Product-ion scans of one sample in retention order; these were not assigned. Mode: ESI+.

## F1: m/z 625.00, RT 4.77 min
194.097 <165>
195.102 <42>
208.112 <43>
294.186 <999>
295.188 <200>
296.200 <57>

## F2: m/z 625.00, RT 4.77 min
194.097 <133>
294.186 <999>
295.189 <198>
296.197 <56>

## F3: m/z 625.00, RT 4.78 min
194.097 <112>
294.185 <999>
295.189 <200>
296.198 <48>

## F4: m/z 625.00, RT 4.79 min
194.096 <81>
294.185 <999>
295.188 <197>
296.198 <49>
366.183 <117>

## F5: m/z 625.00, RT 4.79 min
194.096 <72>
294.186 <999>
295.189 <196>
296.197 <41>
366.183 <235>
367.186 <50>
368.181 <80>

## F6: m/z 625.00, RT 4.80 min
194.097 <64>
294.185 <999>
295.188 <184>
366.183 <411>
367.186 <87>
368.181 <141>
369.177 <48>

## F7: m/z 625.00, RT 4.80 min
89.060 <47>
133.086 <97>
177.112 <45>
194.097 <89>
208.113 <85>
277.147 <94>
292.170 <61>
294.186 <812>
295.189 <168>
296.198 <47>
315.160 <46>
337.142 <84>
366.183 <999>
367.187 <209>
368.181 <323>
369.176 <120>
474.249 <63>

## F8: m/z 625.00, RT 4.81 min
89.060 <64>
133.086 <127>
177.112 <58>
194.097 <61>
208.112 <116>
227.107 <42>
277.146 <131>
280.206 <55>
292.170 <93>
294.185 <558>
295.189 <115>
315.160 <117>
337.141 <241>
338.145 <43>
365.193 <54>
366.183 <999>
367.187 <199>
368.181 <319>
369.174 <145>
474.248 <126>
509.293 <45>
525.286 <42>
569.313 <44>

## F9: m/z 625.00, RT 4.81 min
89.060 <91>
114.091 <59>
133.087 <175>
149.024 <45>
177.112 <75>
194.097 <67>
201.047 <67>
208.113 <179>
209.202 <83>
211.076 <58>
227.106 <65>
277.146 <194>
279.093 <62>
279.160 <81>
280.206 <118>
292.170 <138>
294.185 <541>
295.188 <118>
296.199 <52>
311.167 <48>
315.160 <354>
316.163 <61>
337.141 <688>
338.145 <126>
365.194 <137>
366.183 <999>
367.187 <206>
368.181 <314>
369.172 <196>
474.248 <242>
475.252 <68>
509.292 <85>
523.271 <62>
525.285 <48>
527.416 <79>
569.315 <49>

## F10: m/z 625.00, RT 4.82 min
89.060 <59>
114.092 <70>
133.087 <128>
149.023 <56>
177.112 <49>
194.097 <67>
195.103 <77>
201.048 <69>
208.112 <159>
209.201 <145>
211.076 <86>
227.107 <66>
277.146 <121>
279.094 <66>
279.160 <98>
280.205 <148>
292.170 <97>
294.185 <399>
295.189 <82>
296.200 <126>
315.159 <482>
316.162 <95>
337.141 <999>
338.144 <196>
365.193 <171>
366.183 <520>
367.188 <109>
368.180 <150>
369.170 <153>
374.257 <96>
450.292 <73>
474.249 <207>
475.250 <60>
509.293 <129>
523.272 <81>
527.416 <88>

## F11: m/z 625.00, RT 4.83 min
114.092 <64>
127.123 <59>
133.087 <83>
149.024 <65>
194.097 <57>
195.104 <117>
201.047 <68>
208.112 <129>
209.202 <187>
211.078 <104>
227.107 <52>
277.147 <57>
279.094 <63>
279.161 <78>
280.168 <59>
280.206 <120>
294.185 <351>
295.189 <82>
296.201 <246>
297.203 <47>
312.195 <58>
315.160 <480>
316.163 <85>
337.141 <999>
338.145 <193>
356.223 <50>
365.194 <157>
366.185 <212>
368.182 <58>
369.169 <69>
374.258 <129>
450.292 <87>
474.248 <115>
509.292 <147>
523.272 <66>
527.417 <58>

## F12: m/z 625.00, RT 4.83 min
114.092 <84>
127.123 <81>
133.087 <74>
145.076 <65>
149.024 <74>
194.097 <75>
195.104 <220>
196.110 <51>
201.048 <70>
208.113 <136>
209.201 <230>
211.078 <109>
226.123 <51>
279.094 <69>
279.161 <70>
280.170 <99>
280.206 <88>
294.185 <435>
295.188 <94>
296.201 <438>
297.203 <98>
312.195 <101>
315.159 <507>
316.163 <91>
337.141 <999>
338.145 <191>
356.222 <68>
365.193 <154>
366.187 <111>
374.259 <157>
376.248 <52>
412.173 <55>
450.293 <126>
474.248 <53>
509.293 <208>
523.272 <88>

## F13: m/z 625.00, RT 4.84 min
114.092 <89>
118.065 <63>
127.123 <90>
133.087 <71>
145.075 <77>
149.023 <87>
194.097 <109>
195.104 <371>
196.110 <89>
201.048 <67>
208.112 <169>
209.201 <266>
211.077 <86>
226.123 <86>
279.094 <65>
279.161 <67>
280.170 <111>
280.206 <75>
294.186 <586>
295.188 <127>
296.201 <695>
297.204 <154>
312.196 <158>
315.160 <522>
316.164 <99>
337.141 <999>
338.144 <182>
356.222 <69>
365.193 <175>
366.189 <80>
374.258 <117>
376.249 <58>
450.293 <144>
509.293 <267>
510.299 <54>
523.271 <101>

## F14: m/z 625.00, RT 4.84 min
114.092 <74>
118.066 <64>
127.123 <89>
133.088 <71>
145.076 <78>
149.024 <71>
194.097 <135>
195.105 <507>
196.110 <123>
201.048 <63>
208.112 <204>
209.201 <243>
211.078 <111>
213.114 <63>
226.123 <126>
279.161 <70>
280.170 <91>
294.186 <705>
295.189 <162>
296.201 <861>
297.204 <189>
312.196 <211>
313.198 <58>
315.159 <514>
316.163 <93>
337.141 <999>
338.145 <198>
356.222 <60>
365.193 <190>
366.192 <61>
374.258 <62>
450.293 <113>
458.254 <79>
509.293 <275>
510.300 <62>
523.272 <127>

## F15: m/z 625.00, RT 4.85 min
114.092 <46>
127.123 <59>
145.075 <46>
149.024 <45>
194.097 <119>
195.105 <446>
196.110 <107>
201.048 <49>
208.112 <170>
209.201 <171>
211.076 <96>
213.115 <46>
226.123 <109>
279.161 <55>
280.169 <44>
294.185 <602>
295.188 <133>
296.201 <684>
297.204 <148>
312.196 <194>
313.198 <54>
314.210 <62>
315.159 <492>
316.163 <95>
337.141 <999>
338.145 <194>
338.211 <42>
365.193 <168>
366.192 <43>
447.238 <85>
450.293 <58>
458.254 <102>
475.234 <62>
477.216 <44>
509.293 <175>
523.272 <115>

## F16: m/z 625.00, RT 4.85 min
187.075 <41>
194.097 <88>
195.104 <337>
196.109 <84>
208.112 <126>
209.202 <111>
211.077 <98>
226.123 <78>
279.161 <40>
294.186 <457>
295.188 <106>
296.201 <441>
297.203 <92>
312.196 <144>
314.211 <102>
315.159 <489>
316.163 <91>
337.141 <999>
338.145 <195>
365.193 <138>
447.237 <187>
448.242 <45>
458.253 <105>
475.233 <148>
477.216 <43>
509.293 <105>
523.272 <87>
538.328 <47>

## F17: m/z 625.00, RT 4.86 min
187.076 <45>
194.097 <70>
195.104 <281>
196.109 <64>
208.112 <105>
209.201 <77>
211.076 <88>
226.123 <61>
294.186 <349>
295.187 <84>
296.201 <274>
297.204 <56>
306.220 <42>
312.196 <106>
314.211 <130>
315.160 <479>
316.163 <87>
337.141 <999>
338.145 <198>
365.193 <120>
447.237 <339>
448.241 <87>
458.254 <97>
475.233 <282>
476.237 <75>
477.219 <42>
509.293 <84>
515.225 <80>
523.273 <73>
538.328 <65>

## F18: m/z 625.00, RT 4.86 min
115.054 <41>
187.076 <53>
194.096 <67>
195.104 <234>
196.109 <52>
208.112 <88>
209.201 <70>
211.077 <95>
226.123 <49>
294.185 <299>
295.187 <78>
296.200 <183>
312.195 <92>
314.211 <153>
315.159 <469>
316.162 <85>
337.141 <999>
338.144 <189>
365.193 <133>
447.237 <642>
448.241 <163>
458.254 <84>
475.232 <517>
476.236 <130>
477.225 <51>
509.293 <109>
515.225 <150>
523.272 <83>
538.327 <85>

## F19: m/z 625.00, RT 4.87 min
115.054 <47>
187.075 <56>
194.097 <42>
195.105 <153>
208.113 <56>
209.201 <43>
211.076 <65>
294.185 <202>
295.186 <55>
296.200 <103>
312.196 <59>
313.184 <41>
314.211 <122>
315.159 <347>
316.163 <64>
337.141 <680>
338.145 <134>
365.193 <140>
447.238 <999>
448.241 <251>
449.243 <44>
458.254 <49>
475.232 <831>
476.236 <215>
477.235 <49>
509.293 <135>
515.225 <248>
516.229 <63>
523.272 <85>
538.327 <79>

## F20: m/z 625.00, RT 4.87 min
187.076 <43>
195.104 <61>
294.185 <80>
314.210 <52>
315.160 <134>
337.141 <257>
338.144 <48>
356.222 <43>
365.194 <122>
447.237 <999>
448.241 <262>
449.243 <44>
475.232 <823>
476.236 <212>
477.237 <44>
509.293 <111>
515.225 <259>
516.229 <67>
523.272 <55>
538.328 <40>

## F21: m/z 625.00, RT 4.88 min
115.054 <41>
187.076 <49>
294.186 <47>
315.160 <57>
337.142 <105>
356.222 <62>
365.194 <128>
447.238 <999>
448.241 <257>
449.243 <44>
475.233 <847>
476.237 <232>
477.238 <44>
509.293 <103>
515.225 <275>
516.229 <70>
523.272 <53>

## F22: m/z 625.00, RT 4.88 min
115.055 <56>
187.075 <74>
312.196 <49>
337.141 <45>
356.222 <102>
365.193 <159>
447.238 <999>
448.241 <256>
449.243 <44>
450.294 <42>
475.232 <866>
476.236 <224>
477.238 <43>
509.293 <117>
515.225 <270>
516.229 <68>
523.273 <64>

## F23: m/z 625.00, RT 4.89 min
91.054 <62>
114.092 <50>
115.054 <100>
128.063 <53>
131.085 <44>
133.087 <50>
187.076 <147>
201.047 <46>
225.092 <54>
279.094 <46>
294.185 <51>
306.221 <73>
312.196 <133>
313.189 <54>
356.222 <175>
365.193 <228>
366.194 <44>
447.238 <999>
448.241 <247>
449.244 <45>
450.293 <99>
475.233 <861>
476.236 <229>
509.293 <133>
515.225 <250>
516.229 <64>
523.273 <92>

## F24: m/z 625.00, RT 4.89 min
91.054 <112>
100.113 <68>
105.034 <69>
114.092 <110>
115.054 <202>
116.061 <66>
128.063 <113>
131.085 <100>
133.087 <113>
141.069 <66>
169.066 <72>
187.075 <300>
197.096 <91>
201.047 <95>
211.110 <69>
225.092 <135>
227.107 <78>
233.201 <94>
279.093 <96>
294.184 <91>
306.220 <130>
312.195 <416>
313.192 <113>
330.206 <62>
356.222 <272>
365.193 <350>
366.194 <75>
447.237 <999>
448.241 <241>
450.293 <279>
475.232 <879>
476.236 <220>
509.293 <159>
513.210 <88>
515.225 <246>
523.272 <158>

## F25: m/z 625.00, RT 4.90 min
89.060 <130>
91.054 <183>
114.091 <313>
115.054 <339>
128.063 <196>
131.085 <163>
133.087 <279>
141.071 <145>
151.122 <221>
187.076 <517>
197.095 <199>
201.047 <183>
211.110 <144>
225.092 <308>
227.107 <180>
233.201 <395>
279.094 <192>
294.186 <212>
306.221 <207>
311.180 <181>
312.196 <999>
313.196 <243>
330.206 <171>
356.222 <362>
365.193 <516>
447.238 <874>
448.241 <207>
450.294 <835>
451.297 <184>
466.305 <181>
475.233 <757>
476.238 <172>
509.294 <143>
513.209 <216>
515.224 <231>
523.273 <228>

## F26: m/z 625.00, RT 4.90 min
69.045 <154>
89.060 <153>
91.055 <155>
100.112 <115>
114.091 <300>
115.054 <243>
128.063 <139>
133.087 <315>
151.123 <341>
177.113 <119>
187.076 <313>
197.095 <150>
201.047 <166>
207.067 <119>
211.110 <167>
225.091 <237>
227.107 <179>
233.202 <575>
241.086 <135>
279.094 <167>
294.186 <153>
310.181 <171>
311.182 <232>
312.196 <797>
313.195 <193>
330.206 <123>
338.212 <122>
356.221 <155>
365.194 <366>
447.238 <283>
450.294 <999>
451.297 <207>
466.305 <253>
475.233 <231>
513.209 <166>
523.273 <123>

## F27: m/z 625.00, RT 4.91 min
69.045 <194>
89.060 <220>
91.054 <127>
100.113 <147>
114.091 <312>
115.054 <169>
128.063 <133>
133.086 <393>
149.024 <133>
151.123 <434>
177.112 <142>
187.076 <173>
201.047 <200>
207.066 <122>
211.109 <250>
225.092 <158>
227.107 <144>
233.202 <727>
234.205 <119>
241.086 <152>
279.095 <185>
280.171 <119>
294.186 <122>
310.181 <300>
311.182 <285>
312.196 <544>
313.196 <131>
365.193 <291>
389.178 <145>
428.312 <110>
450.294 <999>
451.296 <221>
466.305 <247>
524.312 <142>
525.298 <120>
569.312 <110>

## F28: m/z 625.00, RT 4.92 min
69.045 <252>
89.060 <294>
100.112 <151>
114.092 <308>
115.055 <142>
128.063 <124>
133.087 <540>
149.024 <151>
151.123 <588>
177.113 <243>
201.047 <185>
207.067 <149>
211.110 <312>
233.202 <999>
234.204 <154>
241.087 <137>
279.094 <189>
280.169 <145>
280.207 <137>
292.170 <174>
299.164 <123>
307.152 <122>
310.181 <481>
311.183 <359>
312.195 <379>
313.188 <129>
328.191 <150>
365.193 <304>
389.178 <216>
450.294 <986>
451.296 <213>
466.306 <220>
524.312 <270>
525.294 <161>
569.313 <204>
613.340 <177>

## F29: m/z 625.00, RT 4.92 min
69.045 <254>
89.060 <296>
100.112 <110>
114.092 <195>
115.055 <100>
128.064 <98>
133.086 <564>
149.024 <114>
151.123 <573>
177.112 <233>
201.047 <155>
207.066 <107>
211.109 <289>
233.201 <999>
234.205 <157>
279.094 <158>
280.170 <140>
280.208 <102>
292.170 <158>
294.186 <106>
299.164 <110>
307.152 <103>
310.181 <442>
311.182 <264>
312.195 <186>
328.191 <146>
365.193 <252>
384.204 <106>
389.178 <191>
450.293 <514>
451.296 <97>
466.306 <109>
524.311 <271>
525.298 <199>
569.314 <232>
613.339 <207>

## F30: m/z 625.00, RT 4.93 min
69.045 <255>
89.060 <274>
100.113 <88>
114.092 <155>
115.055 <76>
133.087 <500>
141.091 <80>
149.024 <91>
151.123 <596>
177.112 <214>
195.092 <126>
201.047 <136>
207.066 <79>
211.110 <264>
233.202 <999>
234.205 <167>
279.094 <125>
280.170 <102>
292.171 <112>
294.185 <104>
299.165 <100>
310.181 <371>
311.183 <165>
312.195 <122>
328.191 <101>
365.193 <218>
383.147 <90>
384.205 <109>
389.178 <143>
450.295 <234>
458.251 <125>
524.311 <186>
525.296 <169>
553.319 <87>
569.315 <216>
613.340 <195>

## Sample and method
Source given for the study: cover crops
Study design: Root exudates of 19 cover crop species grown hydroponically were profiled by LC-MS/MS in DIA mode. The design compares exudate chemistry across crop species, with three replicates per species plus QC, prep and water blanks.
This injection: setting: hydroponic; material: root exudate; method: UPLC T3 column, positive mode, Q-TOF DIA
Project: CoverCrop RootExudates LCMS/MS DIA
